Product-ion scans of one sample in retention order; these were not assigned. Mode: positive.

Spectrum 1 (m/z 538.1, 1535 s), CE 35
# peak_mz | Relative intensity
521.2 | 14.92
410.0 | 82.13
409.1 | 29.47
335.1 | 100.00
334.0 | 62.50
318.2 | 4.86
317.1 | 4.37
307.1 | 8.86
306.1 | 7.70
232.0 | 4.56
231.0 | 4.84

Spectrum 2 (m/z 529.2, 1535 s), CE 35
# peak_mz | Relative intensity
512.1 | 35.77
511.2 | 29.93
483.1 | 12.74
355.2 | 4.72
338.1 | 3.71
337.1 | 100.00
320.1 | 19.74
319.2 | 12.52
295.2 | 4.31

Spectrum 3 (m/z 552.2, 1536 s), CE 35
# peak_mz | Relative intensity
535.3 | 10.36
534.2 | 21.11
533.4 | 5.72
530.1 | 10.02
508.2 | 28.25
506.4 | 6.84
481.4 | 7.59
479.2 | 5.86
478.3 | 14.22
452.3 | 6.65
436.1 | 6.11
425.4 | 6.41
412.4 | 5.70
406.2 | 9.04
405.4 | 15.10
389.0 | 12.92
372.5 | 6.01
360.0 | 10.01
352.0 | 8.54
313.3 | 10.87
304.5 | 13.11
284.2 | 100.00

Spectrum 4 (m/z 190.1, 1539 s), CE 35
# peak_mz | Relative intensity
171.9 | 100.00
153.9 | 43.97

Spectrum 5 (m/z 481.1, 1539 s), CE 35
# peak_mz | Relative intensity
463.2 | 9.75
352.0 | 100.00

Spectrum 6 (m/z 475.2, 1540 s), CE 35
# peak_mz | Relative intensity
465.7 | 9.63
457.2 | 5.70
400.1 | 3.69
385.5 | 4.82
307.9 | 13.09
290.0 | 14.39
286.0 | 100.00
151.0 | 3.54

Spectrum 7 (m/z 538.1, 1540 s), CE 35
# peak_mz | Relative intensity
521.2 | 23.72
410.0 | 99.41
409.0 | 49.90
335.1 | 100.00
334.1 | 81.64
318.1 | 5.74
317.1 | 5.55
307.0 | 13.78
306.0 | 10.05
232.0 | 4.33
231.0 | 8.13

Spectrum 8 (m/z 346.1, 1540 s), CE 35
# peak_mz | Relative intensity
339.4 | 27.39
336.7 | 23.77
328.2 | 70.70
327.3 | 20.90
313.9 | 28.64
300.2 | 7.07
285.9 | 25.15
271.3 | 26.27
232.2 | 34.40
215.1 | 13.06
214.2 | 16.19
212.8 | 16.13
199.0 | 100.00
198.1 | 50.63
197.0 | 49.49
183.9 | 22.95
171.1 | 23.63
170.0 | 13.02
169.2 | 16.08
164.9 | 8.75
148.0 | 36.38
128.9 | 8.04

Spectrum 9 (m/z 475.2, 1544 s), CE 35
# peak_mz | Relative intensity
466.5 | 4.85
457.2 | 3.51
456.4 | 4.15
360.1 | 3.35
308.1 | 26.54
290.0 | 34.86
286.1 | 100.00
272.0 | 11.14
190.1 | 3.06
168.0 | 8.29
151.0 | 6.59

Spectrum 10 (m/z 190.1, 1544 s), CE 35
# peak_mz | Relative intensity
171.9 | 100.00
153.9 | 43.46

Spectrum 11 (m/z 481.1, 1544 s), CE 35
# peak_mz | Relative intensity
463.2 | 8.64
352.1 | 100.00

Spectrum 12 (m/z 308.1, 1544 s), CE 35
# peak_mz | Relative intensity
291.1 | 100.00
290.1 | 32.89
237.0 | 43.38
220.1 | 41.31

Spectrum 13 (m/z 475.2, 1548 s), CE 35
# peak_mz | Relative intensity
456.3 | 6.00
359.5 | 3.52
307.9 | 59.77
299.4 | 3.33
290.0 | 56.88
286.1 | 100.00
271.9 | 17.98
254.1 | 4.84
168.0 | 16.78
151.0 | 8.29

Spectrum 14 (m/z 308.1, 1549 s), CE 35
# peak_mz | Relative intensity
291.2 | 100.00
290.1 | 12.08
237.1 | 43.16
220.1 | 41.26

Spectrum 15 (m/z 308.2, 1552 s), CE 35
# peak_mz | Relative intensity
291.1 | 100.00
290.1 | 9.37
237.1 | 39.36
220.0 | 40.62

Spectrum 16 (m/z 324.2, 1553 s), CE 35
# peak_mz | Relative intensity
268.2 | 100.00

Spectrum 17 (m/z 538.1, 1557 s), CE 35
# peak_mz | Relative intensity
520.1 | 10.26
409.1 | 72.61
334.0 | 100.00
317.0 | 4.21
306.0 | 12.30
231.0 | 5.05

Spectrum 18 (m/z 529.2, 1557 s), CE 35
# peak_mz | Relative intensity
512.2 | 47.17
511.2 | 32.62
483.2 | 13.59
355.2 | 4.04
337.1 | 100.00
320.1 | 14.95
319.2 | 11.15
295.2 | 5.49
292.1 | 3.43

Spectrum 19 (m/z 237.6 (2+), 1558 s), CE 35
# peak_mz | Relative intensity
375.2 | 100.00
327.2 | 8.59
247.1 | 37.94
228.3 | 25.02
219.4 | 5.47
205.6 | 5.66
183.1 | 5.75
147.9 | 16.47
146.0 | 9.52
129.0 | 26.66
71.9 | 19.01

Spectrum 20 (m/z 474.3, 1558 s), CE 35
# peak_mz | Relative intensity
457.3 | 3.86
456.2 | 13.92
436.3 | 3.77
375.3 | 11.87
327.3 | 68.80
310.1 | 5.52
309.2 | 20.70
282.0 | 6.29
256.0 | 12.38
247.2 | 16.37
246.3 | 5.56
245.3 | 4.83
228.2 | 100.00
183.0 | 19.10

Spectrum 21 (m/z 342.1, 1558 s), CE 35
# peak_mz | Relative intensity
180.0 | 100.00

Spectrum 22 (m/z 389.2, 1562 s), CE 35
# peak_mz | Relative intensity
371.1 | 14.11
247.0 | 100.00
242.0 | 60.99
197.0 | 29.91
147.9 | 5.19

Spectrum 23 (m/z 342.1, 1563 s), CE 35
# peak_mz | Relative intensity
180.0 | 100.00

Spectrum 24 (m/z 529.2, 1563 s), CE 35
# peak_mz | Relative intensity
512.1 | 52.25
511.2 | 36.18
483.2 | 15.27
355.1 | 3.67
338.1 | 4.02
337.1 | 100.00
320.1 | 15.65
319.2 | 14.70
295.2 | 7.40
252.1 | 3.32

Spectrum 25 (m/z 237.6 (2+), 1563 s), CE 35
# peak_mz | Relative intensity
375.2 | 100.00
339.2 | 3.35
327.2 | 7.06
247.0 | 36.94
228.3 | 27.66
220.9 | 3.62
219.9 | 5.37
219.0 | 8.01
205.6 | 4.12
192.0 | 5.66
183.1 | 5.05
148.0 | 15.01
145.9 | 32.03
128.9 | 25.76
71.8 | 19.59

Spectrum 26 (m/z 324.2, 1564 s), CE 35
# peak_mz | Relative intensity
268.1 | 100.00

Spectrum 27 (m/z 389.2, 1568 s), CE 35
# peak_mz | Relative intensity
371.1 | 16.17
247.1 | 100.00
242.0 | 65.87
197.1 | 30.42
148.0 | 5.32

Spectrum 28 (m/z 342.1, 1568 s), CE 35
# peak_mz | Relative intensity
180.0 | 100.00

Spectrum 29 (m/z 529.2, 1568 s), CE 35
# peak_mz | Relative intensity
512.2 | 50.05
511.2 | 33.40
483.2 | 13.27
355.2 | 4.84
338.2 | 3.25
337.1 | 100.00
320.2 | 15.98
319.1 | 13.70
295.2 | 5.98

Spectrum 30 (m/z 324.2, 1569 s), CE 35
# peak_mz | Relative intensity
268.1 | 100.00

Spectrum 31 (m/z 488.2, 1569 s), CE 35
# peak_mz | Relative intensity
470.3 | 100.00

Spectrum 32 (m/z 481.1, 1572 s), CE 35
# peak_mz | Relative intensity
463.2 | 8.25
352.1 | 100.00

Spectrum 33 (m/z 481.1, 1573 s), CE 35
# peak_mz | Relative intensity
464.1 | 10.80
353.1 | 100.00
352.1 | 43.77
335.0 | 4.06

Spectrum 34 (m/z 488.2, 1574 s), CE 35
# peak_mz | Relative intensity
470.3 | 100.00

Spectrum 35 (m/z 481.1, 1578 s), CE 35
# peak_mz | Relative intensity
463.1 | 6.95
352.1 | 100.00

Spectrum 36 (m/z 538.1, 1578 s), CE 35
# peak_mz | Relative intensity
520.1 | 12.36
409.1 | 72.75
334.0 | 100.00
317.1 | 4.52
306.0 | 10.24
231.0 | 5.62

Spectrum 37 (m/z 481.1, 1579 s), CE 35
# peak_mz | Relative intensity
464.1 | 12.28
353.1 | 100.00
352.0 | 52.98
335.1 | 3.20

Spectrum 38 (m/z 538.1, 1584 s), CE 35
# peak_mz | Relative intensity
520.1 | 11.57
409.0 | 69.68
334.0 | 100.00
317.0 | 5.81
306.0 | 10.41
231.0 | 6.44

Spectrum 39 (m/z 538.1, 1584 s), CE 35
# peak_mz | Relative intensity
521.2 | 13.24
520.1 | 5.55
410.0 | 64.65
409.0 | 65.72
335.1 | 64.84
334.1 | 100.00
318.1 | 3.83
317.0 | 4.04
307.1 | 7.43
306.0 | 9.33
232.0 | 3.30
231.0 | 7.07

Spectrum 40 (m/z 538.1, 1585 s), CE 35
# peak_mz | Relative intensity
522.2 | 13.64
411.1 | 73.63
410.2 | 18.82
409.1 | 8.23
336.0 | 100.00
335.2 | 22.89
334.0 | 16.14
319.1 | 4.73
308.1 | 8.38
231.0 | 3.88

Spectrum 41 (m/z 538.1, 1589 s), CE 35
# peak_mz | Relative intensity
521.1 | 15.20
410.0 | 87.70
409.1 | 31.98
335.0 | 100.00
334.0 | 65.38
318.1 | 4.78
317.0 | 3.90
307.0 | 10.22
306.0 | 7.50
232.0 | 4.17
231.0 | 6.59

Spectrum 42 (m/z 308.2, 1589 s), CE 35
# peak_mz | Relative intensity
292.1 | 100.00
291.1 | 19.34
252.2 | 8.93
235.1 | 30.40
234.1 | 10.24
221.0 | 15.08
220.1 | 7.41
147.1 | 4.88
146.0 | 6.45

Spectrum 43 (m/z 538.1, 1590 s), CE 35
# peak_mz | Relative intensity
522.2 | 13.02
521.1 | 4.14
411.0 | 72.85
410.1 | 27.98
409.0 | 10.19
336.1 | 100.00
335.0 | 29.61
334.0 | 22.28
319.1 | 5.04
308.1 | 9.33
307.2 | 4.45
233.0 | 3.26
231.0 | 4.93

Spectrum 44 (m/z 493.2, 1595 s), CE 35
# peak_mz | Relative intensity
475.3 | 100.00
457.2 | 6.99
439.2 | 6.38
336.0 | 5.41
331.1 | 5.49
318.1 | 47.27
300.1 | 49.71
282.0 | 17.86
248.2 | 3.93
176.0 | 6.16
174.0 | 21.41
158.0 | 3.31
155.9 | 11.07

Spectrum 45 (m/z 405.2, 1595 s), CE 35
# peak_mz | Relative intensity
387.1 | 100.00
369.1 | 34.28
340.9 | 5.35
316.0 | 48.95
297.9 | 89.31
280.0 | 18.87
189.1 | 17.80

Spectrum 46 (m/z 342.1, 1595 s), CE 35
# peak_mz | Relative intensity
180.0 | 100.00

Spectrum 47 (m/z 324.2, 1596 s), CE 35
# peak_mz | Relative intensity
268.1 | 100.00
212.0 | 3.32

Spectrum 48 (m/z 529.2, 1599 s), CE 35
# peak_mz | Relative intensity
512.1 | 25.02
511.2 | 35.47
483.2 | 11.83
400.1 | 3.57
338.2 | 3.76
337.1 | 100.00
320.1 | 28.93
319.1 | 9.58
295.2 | 6.28

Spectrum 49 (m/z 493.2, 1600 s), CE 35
# peak_mz | Relative intensity
484.0 | 4.86
475.2 | 100.00
457.2 | 4.80
447.2 | 7.19
439.2 | 6.74
336.2 | 6.43
331.2 | 5.96
318.1 | 49.37
300.0 | 58.79
282.1 | 12.84
174.0 | 18.73
155.9 | 10.03

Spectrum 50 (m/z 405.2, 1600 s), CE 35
# peak_mz | Relative intensity
387.2 | 100.00
369.1 | 35.01
340.8 | 5.26
316.0 | 48.71
298.0 | 90.09
280.1 | 16.03
189.1 | 23.91

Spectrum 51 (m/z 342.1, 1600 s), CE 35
# peak_mz | Relative intensity
180.0 | 100.00

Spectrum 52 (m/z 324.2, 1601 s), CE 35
# peak_mz | Relative intensity
268.1 | 100.00
212.1 | 3.16

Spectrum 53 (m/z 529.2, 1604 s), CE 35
# peak_mz | Relative intensity
512.1 | 23.86
511.2 | 32.03
483.2 | 13.93
355.2 | 3.67
338.2 | 4.31
337.1 | 100.00
320.1 | 25.29
319.2 | 11.07
295.1 | 6.72

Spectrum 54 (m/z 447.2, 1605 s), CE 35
# peak_mz | Relative intensity
429.1 | 100.00
411.2 | 28.42
403.2 | 7.02
382.9 | 4.43
358.1 | 22.19
340.1 | 68.46
251.1 | 4.93
219.0 | 41.02
211.0 | 15.11
201.0 | 47.05
183.0 | 4.75

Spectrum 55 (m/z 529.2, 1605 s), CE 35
# peak_mz | Relative intensity
513.2 | 30.15
512.2 | 44.58
484.2 | 22.66
356.2 | 3.52
339.1 | 6.52
338.1 | 100.00
337.1 | 40.60
321.1 | 32.50
320.1 | 24.22
319.2 | 4.59
303.2 | 3.14
296.1 | 6.61
295.1 | 4.18
253.1 | 3.92

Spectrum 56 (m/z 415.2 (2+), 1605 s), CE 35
# peak_mz | Relative intensity
397.3 | 29.47
396.7 | 3.03
390.6 | 11.88
379.0 | 3.35
369.1 | 5.52
344.2 | 58.40
268.1 | 100.00
247.1 | 71.29
240.1 | 11.92
199.1 | 3.50
197.0 | 8.98
169.0 | 39.33
148.0 | 15.05
140.9 | 11.03

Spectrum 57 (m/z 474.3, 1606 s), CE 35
# peak_mz | Relative intensity
456.2 | 55.27
369.1 | 35.79
341.2 | 3.59
302.1 | 100.00
298.1 | 4.38
246.1 | 3.49
245.1 | 4.72
197.1 | 8.35

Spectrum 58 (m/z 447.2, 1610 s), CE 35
# peak_mz | Relative intensity
429.1 | 100.00
411.1 | 37.74
403.2 | 9.66
358.1 | 24.68
340.0 | 89.45
250.9 | 5.34
229.1 | 6.03
219.1 | 52.69
211.0 | 13.81
201.0 | 53.61
183.0 | 8.42

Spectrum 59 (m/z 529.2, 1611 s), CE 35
# peak_mz | Relative intensity
512.1 | 28.69
511.2 | 35.25
483.3 | 14.03
338.2 | 3.83
337.1 | 100.00
320.1 | 25.15
319.2 | 11.83
295.2 | 6.01
252.1 | 4.14

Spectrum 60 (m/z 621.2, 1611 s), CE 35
# peak_mz | Relative intensity
603.2 | 100.00
411.2 | 3.65

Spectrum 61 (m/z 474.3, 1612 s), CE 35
# peak_mz | Relative intensity
465.3 | 3.07
456.3 | 65.33
369.1 | 31.18
342.1 | 4.72
302.2 | 100.00
298.0 | 5.12
246.0 | 9.09
245.1 | 5.79
197.0 | 8.29
169.0 | 3.34

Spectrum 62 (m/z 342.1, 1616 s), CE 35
# peak_mz | Relative intensity
180.0 | 100.00

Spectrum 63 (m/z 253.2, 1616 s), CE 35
# peak_mz | Relative intensity
236.0 | 100.00

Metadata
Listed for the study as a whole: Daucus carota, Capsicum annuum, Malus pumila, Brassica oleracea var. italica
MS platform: LTQ-FT (Thermo Fisher Scientific)
Run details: organism: Solanum melongena; tissue: fruit; isolate: KDRI2022_SE62_KP006
Project: LC-MS analysis of 15 vegetables and fruits
Repository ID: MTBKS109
